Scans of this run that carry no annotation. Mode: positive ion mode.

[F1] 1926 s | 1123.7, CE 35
```text
994.6 ... 8
995.6 ... 4
1037.6 ... 3
1065.7 ... 100
1066.6 ... 57
1067.6 ... 17
1095.6 ... 3
1105.6 ... 22
1106.6 ... 14
1107.7 ... 5
```

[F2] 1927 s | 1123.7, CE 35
```text
994.5 ... 8
995.6 ... 5
1037.5 ... 4
1038.6 ... 4
1065.6 ... 100
1066.6 ... 60
1067.7 ... 17
1105.6 ... 23
1106.7 ... 15
1107.7 ... 5
```

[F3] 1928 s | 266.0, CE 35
```text
249.1 ... 100
```

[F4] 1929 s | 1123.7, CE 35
```text
994.5 ... 8
995.6 ... 4
1038.6 ... 4
1065.6 ... 100
1066.6 ... 53
1067.6 ... 19
1095.6 ... 3
1105.6 ... 23
1106.6 ... 16
1107.8 ... 4
```

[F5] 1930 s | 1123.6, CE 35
```text
863.4 ... 3
994.5 ... 6
995.5 ... 4
1037.6 ... 4
1065.6 ... 100
1066.6 ... 59
1067.6 ... 21
1105.6 ... 22
1106.6 ... 16
1107.7 ... 5
```

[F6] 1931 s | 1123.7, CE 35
```text
994.6 ... 6
995.6 ... 4
1037.6 ... 4
1065.6 ... 100
1066.6 ... 63
1067.6 ... 20
1095.6 ... 3
1105.7 ... 23
1106.7 ... 13
1107.7 ... 5
```

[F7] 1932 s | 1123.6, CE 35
```text
994.6 ... 9
995.6 ... 4
1037.7 ... 4
1065.6 ... 100
1066.6 ... 60
1067.7 ... 16
1095.7 ... 3
1105.7 ... 26
1106.6 ... 17
1107.7 ... 5
```

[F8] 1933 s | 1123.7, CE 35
```text
994.6 ... 8
995.6 ... 5
1037.6 ... 3
1065.7 ... 100
1066.6 ... 59
1067.6 ... 20
1095.6 ... 3
1105.7 ... 22
1106.7 ... 17
1107.8 ... 5
```

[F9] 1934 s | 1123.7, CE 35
```text
994.7 ... 7
995.6 ... 4
1037.6 ... 4
1065.6 ... 100
1066.6 ... 59
1067.6 ... 18
1095.6 ... 4
1105.6 ... 23
1106.7 ... 14
1107.6 ... 5
```

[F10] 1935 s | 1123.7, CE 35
```text
994.6 ... 9
995.6 ... 3
1037.6 ... 4
1065.6 ... 100
1066.6 ... 58
1067.7 ... 21
1095.7 ... 4
1105.6 ... 23
1106.7 ... 17
1107.8 ... 9
```

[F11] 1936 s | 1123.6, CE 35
```text
863.3 ... 3
994.7 ... 8
995.6 ... 4
1065.6 ... 100
1066.6 ... 53
1067.6 ... 19
1095.6 ... 3
1105.7 ... 24
1106.7 ... 17
1107.7 ... 5
```

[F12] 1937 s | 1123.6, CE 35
```text
994.6 ... 6
995.6 ... 5
1037.6 ... 4
1065.6 ... 100
1066.6 ... 57
1067.7 ... 19
1095.8 ... 3
1105.7 ... 21
1106.7 ... 14
1107.8 ... 4
```

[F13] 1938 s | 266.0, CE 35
```text
249.1 ... 100
```

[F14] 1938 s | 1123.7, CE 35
```text
994.6 ... 7
995.6 ... 5
1037.6 ... 4
1038.7 ... 4
1065.6 ... 100
1066.6 ... 58
1067.6 ... 16
1105.7 ... 20
1106.7 ... 14
1107.7 ... 5
```

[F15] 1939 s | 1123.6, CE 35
```text
994.6 ... 7
995.5 ... 4
1037.6 ... 3
1065.6 ... 100
1066.7 ... 59
1067.7 ... 18
1095.6 ... 3
1105.6 ... 22
1106.6 ... 14
1107.7 ... 5
```

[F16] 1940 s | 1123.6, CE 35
```text
994.5 ... 6
995.6 ... 4
1037.6 ... 4
1065.6 ... 100
1066.6 ... 61
1067.7 ... 17
1095.6 ... 4
1105.6 ... 25
1106.6 ... 14
1107.7 ... 4
```

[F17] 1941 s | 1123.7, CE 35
```text
863.5 ... 3
994.6 ... 10
995.6 ... 4
1065.6 ... 100
1066.6 ... 59
1067.6 ... 21
1095.6 ... 3
1105.6 ... 23
1106.7 ... 16
1107.8 ... 5
```

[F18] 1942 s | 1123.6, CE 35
```text
994.7 ... 8
995.6 ... 3
1037.7 ... 4
1038.7 ... 3
1065.6 ... 100
1066.7 ... 65
1067.8 ... 19
1105.6 ... 25
1106.7 ... 17
1107.8 ... 5
```

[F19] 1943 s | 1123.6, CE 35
```text
994.6 ... 6
995.6 ... 4
1037.7 ... 4
1065.6 ... 100
1066.7 ... 57
1067.7 ... 17
1095.7 ... 3
1105.7 ... 21
1106.7 ... 13
1107.7 ... 5
```

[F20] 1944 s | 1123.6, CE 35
```text
863.5 ... 3
994.6 ... 7
995.6 ... 5
1065.6 ... 100
1066.7 ... 61
1067.7 ... 20
1095.5 ... 4
1105.6 ... 24
1106.6 ... 15
1107.7 ... 5
```

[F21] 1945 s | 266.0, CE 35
```text
249.0 ... 100
```

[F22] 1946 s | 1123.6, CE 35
```text
994.6 ... 6
995.6 ... 4
1037.7 ... 3
1065.6 ... 100
1066.7 ... 61
1067.7 ... 16
1095.6 ... 4
1105.7 ... 24
1106.6 ... 16
1107.7 ... 4
```

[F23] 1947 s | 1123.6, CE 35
```text
994.6 ... 7
995.6 ... 5
1037.6 ... 3
1065.6 ... 100
1066.6 ... 58
1067.7 ... 14
1095.6 ... 4
1105.7 ... 23
1106.6 ... 15
1107.8 ... 4
```

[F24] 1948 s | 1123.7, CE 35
```text
994.6 ... 8
995.6 ... 4
1037.7 ... 4
1065.6 ... 100
1066.6 ... 63
1067.6 ... 19
1095.7 ... 4
1105.7 ... 24
1106.6 ... 15
1107.7 ... 4
```

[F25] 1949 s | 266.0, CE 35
```text
249.0 ... 100
```

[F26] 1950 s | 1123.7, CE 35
```text
994.6 ... 7
995.6 ... 5
1037.7 ... 4
1065.6 ... 100
1066.6 ... 53
1067.7 ... 18
1095.6 ... 3
1105.7 ... 23
1106.7 ... 13
1107.7 ... 4
```

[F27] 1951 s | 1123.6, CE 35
```text
994.5 ... 7
995.5 ... 5
1037.7 ... 4
1065.6 ... 100
1066.6 ... 63
1067.6 ... 20
1095.6 ... 4
1105.6 ... 25
1106.6 ... 14
1107.7 ... 5
```

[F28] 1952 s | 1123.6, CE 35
```text
994.6 ... 8
995.6 ... 4
1037.6 ... 3
1065.6 ... 100
1066.6 ... 60
1067.7 ... 19
1096.7 ... 3
1105.6 ... 23
1106.6 ... 16
1107.7 ... 6
```

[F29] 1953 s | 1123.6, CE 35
```text
994.7 ... 7
995.6 ... 4
1037.7 ... 3
1065.7 ... 100
1066.6 ... 65
1067.6 ... 21
1095.7 ... 4
1105.7 ... 25
1106.7 ... 19
1107.8 ... 5
```

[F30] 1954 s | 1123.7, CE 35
```text
994.6 ... 7
995.6 ... 4
1037.6 ... 3
1065.7 ... 100
1066.6 ... 60
1067.6 ... 21
1095.6 ... 4
1105.7 ... 23
1106.7 ... 13
1107.7 ... 5
```

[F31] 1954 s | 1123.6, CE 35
```text
994.6 ... 6
995.5 ... 3
1037.7 ... 3
1065.6 ... 100
1066.6 ... 59
1067.6 ... 20
1095.6 ... 3
1105.7 ... 23
1106.7 ... 16
1107.8 ... 5
```

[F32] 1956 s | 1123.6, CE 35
```text
994.5 ... 5
995.6 ... 5
1038.6 ... 3
1065.6 ... 100
1066.6 ... 59
1067.7 ... 19
1095.6 ... 3
1105.7 ... 25
1106.8 ... 16
1107.9 ... 6
```

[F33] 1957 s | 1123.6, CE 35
```text
994.6 ... 6
995.6 ... 5
1037.7 ... 3
1038.6 ... 3
1065.6 ... 100
1066.6 ... 60
1067.6 ... 17
1105.6 ... 22
1106.7 ... 17
1107.8 ... 5
```

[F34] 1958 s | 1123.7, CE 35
```text
863.4 ... 4
994.6 ... 8
995.6 ... 5
1065.6 ... 100
1066.6 ... 68
1067.6 ... 20
1095.7 ... 4
1105.6 ... 23
1106.7 ... 17
1107.6 ... 5
```

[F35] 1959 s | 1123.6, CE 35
```text
994.6 ... 8
995.6 ... 5
1037.7 ... 5
1065.6 ... 100
1066.7 ... 63
1067.6 ... 18
1095.6 ... 3
1105.7 ... 22
1106.7 ... 17
1107.8 ... 6
```

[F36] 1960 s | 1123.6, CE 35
```text
994.6 ... 8
995.6 ... 5
1037.6 ... 3
1065.6 ... 100
1066.6 ... 65
1067.7 ... 19
1095.6 ... 5
1105.6 ... 21
1106.6 ... 15
1107.7 ... 4
```

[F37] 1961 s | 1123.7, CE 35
```text
863.4 ... 3
994.6 ... 6
995.6 ... 4
1065.6 ... 100
1066.7 ... 64
1067.6 ... 15
1095.7 ... 4
1105.7 ... 24
1106.7 ... 18
1107.7 ... 6
```

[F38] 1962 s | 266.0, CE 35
```text
249.1 ... 100
```

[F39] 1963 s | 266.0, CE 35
```text
249.0 ... 100
```

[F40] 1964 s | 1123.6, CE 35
```text
994.7 ... 7
995.6 ... 5
1037.6 ... 3
1065.6 ... 100
1066.6 ... 61
1067.6 ... 18
1095.6 ... 4
1105.6 ... 23
1106.6 ... 16
1107.7 ... 5
```

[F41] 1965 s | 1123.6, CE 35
```text
994.6 ... 8
995.6 ... 4
1037.6 ... 3
1065.6 ... 100
1066.7 ... 66
1067.8 ... 18
1095.6 ... 3
1105.6 ... 26
1106.6 ... 14
1107.8 ... 6
```

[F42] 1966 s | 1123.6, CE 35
```text
994.6 ... 8
995.7 ... 5
1038.6 ... 4
1065.6 ... 100
1066.7 ... 65
1067.7 ... 16
1095.7 ... 4
1105.7 ... 29
1106.7 ... 17
1107.8 ... 8
```

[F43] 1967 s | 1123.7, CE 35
```text
994.6 ... 7
995.6 ... 5
1037.7 ... 4
1065.6 ... 100
1066.6 ... 59
1067.6 ... 16
1095.7 ... 3
1105.7 ... 24
1106.7 ... 17
1107.7 ... 7
```

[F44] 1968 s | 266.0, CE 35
```text
249.0 ... 100
```

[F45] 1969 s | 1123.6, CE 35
```text
994.6 ... 8
995.6 ... 4
1037.6 ... 3
1065.6 ... 100
1066.6 ... 65
1067.7 ... 20
1095.6 ... 3
1105.7 ... 25
1106.7 ... 14
1107.6 ... 5
```

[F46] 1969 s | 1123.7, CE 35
```text
994.5 ... 7
995.6 ... 4
1037.7 ... 3
1065.6 ... 100
1066.7 ... 64
1067.7 ... 17
1095.6 ... 3
1105.7 ... 24
1106.7 ... 16
1107.6 ... 5
```

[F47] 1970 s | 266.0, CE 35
```text
249.1 ... 100
```

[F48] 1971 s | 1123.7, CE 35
```text
994.6 ... 6
995.6 ... 5
1037.6 ... 3
1065.7 ... 100
1066.6 ... 56
1067.6 ... 16
1095.6 ... 3
1105.6 ... 22
1106.7 ... 14
1107.6 ... 4
```

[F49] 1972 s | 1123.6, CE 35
```text
994.6 ... 7
995.6 ... 4
1038.7 ... 3
1065.7 ... 100
1066.7 ... 63
1067.7 ... 18
1095.7 ... 5
1105.7 ... 24
1106.7 ... 15
1107.6 ... 5
```

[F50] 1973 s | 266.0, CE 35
```text
249.1 ... 100
```

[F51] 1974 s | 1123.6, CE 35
```text
994.6 ... 6
995.6 ... 4
1037.6 ... 4
1065.6 ... 100
1066.6 ... 59
1067.6 ... 16
1095.7 ... 4
1105.6 ... 22
1106.7 ... 13
1107.7 ... 5
```

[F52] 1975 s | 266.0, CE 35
```text
249.0 ... 100
```

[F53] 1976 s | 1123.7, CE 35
```text
863.5 ... 3
994.6 ... 7
995.6 ... 4
1065.7 ... 100
1066.6 ... 62
1067.6 ... 18
1095.7 ... 3
1105.7 ... 21
1106.7 ... 15
1107.7 ... 5
```

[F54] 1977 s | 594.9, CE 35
```text
287.1 ... 27
433.0 ... 100
449.0 ... 3
```

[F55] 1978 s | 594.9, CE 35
```text
287.1 ... 26
433.0 ... 100
449.0 ... 4
```

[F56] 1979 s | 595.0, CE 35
```text
287.1 ... 29
433.0 ... 100
449.1 ... 3
```

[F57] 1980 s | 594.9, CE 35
```text
287.1 ... 27
433.0 ... 100
449.1 ... 4
```

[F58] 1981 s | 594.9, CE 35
```text
287.2 ... 26
433.0 ... 100
449.1 ... 5
```

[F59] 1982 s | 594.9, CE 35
```text
287.1 ... 26
433.0 ... 100
449.1 ... 4
```

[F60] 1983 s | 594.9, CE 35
```text
287.1 ... 28
433.0 ... 100
433.8 ... 3
449.1 ... 5
```

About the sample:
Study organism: Lotus japonicus
MS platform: LTQ-FT (Thermo Fisher Scientific)
This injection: tissue: leaf; organism: Lotus japonicus; ecotype: MG-20
Dataset: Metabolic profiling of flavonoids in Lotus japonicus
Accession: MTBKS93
